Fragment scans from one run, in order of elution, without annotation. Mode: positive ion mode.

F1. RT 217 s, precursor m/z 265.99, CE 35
#            Ion m/z      height
1            249.02       999

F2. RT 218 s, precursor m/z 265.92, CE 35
#            Ion m/z      height
1            249.15       999

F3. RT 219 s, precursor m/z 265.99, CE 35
#            Ion m/z      height
1            249.14       999

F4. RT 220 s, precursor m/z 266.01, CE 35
#            Ion m/z      height
1            249.05       999

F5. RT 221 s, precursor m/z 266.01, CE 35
#            Ion m/z      height
1            249.07       999

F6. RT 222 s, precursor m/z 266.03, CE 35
#            Ion m/z      height
1            249.13       999

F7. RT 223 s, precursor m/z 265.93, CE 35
#            Ion m/z      height
1            249.05       999

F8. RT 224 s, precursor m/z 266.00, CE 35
#            Ion m/z      height
1            249.08       999

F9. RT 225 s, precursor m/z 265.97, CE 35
#            Ion m/z      height
1            249.07       999

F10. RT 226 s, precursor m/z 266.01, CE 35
#            Ion m/z      height
1            249.05       999

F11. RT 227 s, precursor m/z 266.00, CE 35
#            Ion m/z      height
1            249.09       999

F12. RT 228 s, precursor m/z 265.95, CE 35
#            Ion m/z      height
1            249.09       999

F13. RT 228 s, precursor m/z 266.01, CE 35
#            Ion m/z      height
1            249.02       999

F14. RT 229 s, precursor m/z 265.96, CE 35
#            Ion m/z      height
1            249.14       999

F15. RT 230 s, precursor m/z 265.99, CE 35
#            Ion m/z      height
1            249.04       999

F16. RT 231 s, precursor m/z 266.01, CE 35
#            Ion m/z      height
1            249.01       999

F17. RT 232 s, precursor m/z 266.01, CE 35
#            Ion m/z      height
1            249.11       999

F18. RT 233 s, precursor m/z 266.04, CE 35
#            Ion m/z      height
1            249.05       999

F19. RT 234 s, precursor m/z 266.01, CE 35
#            Ion m/z      height
1            249.14       999

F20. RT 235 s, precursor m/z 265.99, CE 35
#            Ion m/z      height
1            249.03       999

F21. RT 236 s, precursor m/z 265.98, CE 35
#            Ion m/z      height
1            249.14       999

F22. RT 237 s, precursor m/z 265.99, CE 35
#            Ion m/z      height
1            249.07       999

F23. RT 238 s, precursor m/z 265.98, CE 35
#            Ion m/z      height
1            249.05       999

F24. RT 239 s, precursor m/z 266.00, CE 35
#            Ion m/z      height
1            249.09       999

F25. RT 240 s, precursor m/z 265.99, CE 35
#            Ion m/z      height
1            249.03       999

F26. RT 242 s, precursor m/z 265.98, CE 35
#            Ion m/z      height
1            249.02       999

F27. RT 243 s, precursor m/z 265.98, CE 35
#            Ion m/z      height
1            249.01       999

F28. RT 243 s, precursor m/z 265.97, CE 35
#            Ion m/z      height
1            234.12       36
2            249.03       999
3            261.13       21

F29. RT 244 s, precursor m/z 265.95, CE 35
#            Ion m/z      height
1            234.20       45
2            249.14       999
3            261.13       26

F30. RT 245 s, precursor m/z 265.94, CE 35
#            Ion m/z      height
1            191.01       21
2            234.11       60
3            236.20       24
4            249.09       999
5            261.12       26

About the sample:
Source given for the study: Lotus japonicus
Acquired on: LTQ-FT (Thermo Fisher Scientific)
Sample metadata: organism: Lotus japonicus; tissue: stem; ecotype: B-129
Title: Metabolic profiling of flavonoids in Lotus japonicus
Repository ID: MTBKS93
